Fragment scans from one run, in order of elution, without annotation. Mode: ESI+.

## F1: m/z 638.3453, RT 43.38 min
182.0660 2
224.9101 2
254.8565 2
299.1781 2
337.0262 3
383.1789 2
393.0883 9
394.0925 7
443.5061 2
464.9454 2
525.1837 7
526.1891 27
581.2491 12
582.2515 100

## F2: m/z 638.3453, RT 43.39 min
381.2992 1
526.3710 2
553.0093 2
581.3771 20
582.2901 100
583.3509 7
603.1418 2
620.0132 3
620.9123 8
621.5339 28
622.4744 1
629.8683 2

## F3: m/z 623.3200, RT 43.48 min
117.0113 4
271.2080 6
272.2115 5
273.2133 3
279.1160 3
280.1201 3
336.1826 3
417.1635 4
433.1581 5
434.1602 11
435.1637 11
510.1920 7
511.1943 5
623.3231 100

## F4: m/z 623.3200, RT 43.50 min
271.1135 7
272.2453 7
335.0839 6
336.1975 6
337.1698 11
417.1957 27
433.1480 6
434.1975 8
435.1811 6
510.1772 24
511.1932 40
566.2015 29
567.2596 100
605.4681 6

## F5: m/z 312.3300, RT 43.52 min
93.0870 11
121.0303 23
163.1679 13
171.9310 14
186.1600 32
188.1507 17
200.2357 100
240.2138 12
252.1967 14
253.1687 26
258.1357 20
276.2565 23
294.2245 81
295.1984 44

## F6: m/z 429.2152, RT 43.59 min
98.9852 24
137.1438 1
149.0464 4
167.0564 2
176.0748 1
208.9549 8
229.2767 1
308.2061 1
317.0878 13
341.0207 6
343.0013 1
359.0310 19
423.6735 1
429.2145 100

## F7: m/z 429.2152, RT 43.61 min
159.0818 3
177.1806 3
208.8459 9
309.2449 10
317.0126 28
318.0641 4
318.8784 100
319.9567 6
340.9807 89
342.0491 16
347.2604 3
355.3590 4
371.1101 9
411.3408 22

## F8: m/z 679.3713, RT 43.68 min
299.1881 17
428.2114 16
449.3326 15
489.4997 15
491.4214 13
493.4340 29
538.6624 23
563.4283 14
619.3039 34
621.6793 16
651.2177 18
661.7278 35
662.6361 100
673.4279 17

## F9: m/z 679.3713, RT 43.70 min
283.2779 26
492.8670 76
505.3873 23
593.9995 30
614.5094 22
620.0018 32
621.2433 23
624.3399 25
636.5601 19
643.5292 50
651.5828 19
653.2162 24
661.3774 43
662.4870 100

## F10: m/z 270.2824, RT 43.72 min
109.1373 4
144.0916 3
158.0894 100
159.0695 5
194.2458 3
212.0949 3
224.7707 4
228.2384 7
234.2039 4
238.1370 3
239.1772 4
242.2224 4
252.2358 15
253.1087 4

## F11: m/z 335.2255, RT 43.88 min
85.0976 9
109.1060 14
149.0409 24
195.0911 18
205.2084 27
223.1902 29
233.1734 13
271.3333 22
275.2684 12
277.1489 21
279.1215 56
293.1823 23
300.3372 9
317.3590 100

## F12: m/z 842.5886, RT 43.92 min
391.3391 31
558.3273 47
566.5936 44
572.5647 36
585.4933 48
586.5699 37
587.5967 100
600.5923 37
601.6886 40
785.6271 41
806.7793 28
824.3138 82
825.3768 74
826.2595 51

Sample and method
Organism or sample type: Mus musculus
MS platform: LTQ Orbitrap Velos
Preparation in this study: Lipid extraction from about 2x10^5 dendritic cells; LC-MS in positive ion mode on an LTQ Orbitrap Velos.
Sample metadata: treatment: West Nile virus wild type (WNV-NY); time: 4 h; material: dendritic cells; method: lipidomics, positive mode, LTQ Orbitrap Velos
Dataset: Mouse dendritic cell lipidome response to wild-type West Nile virus (WNV-NY)
Tags: omics, proteomics, West Nile virus
Accession: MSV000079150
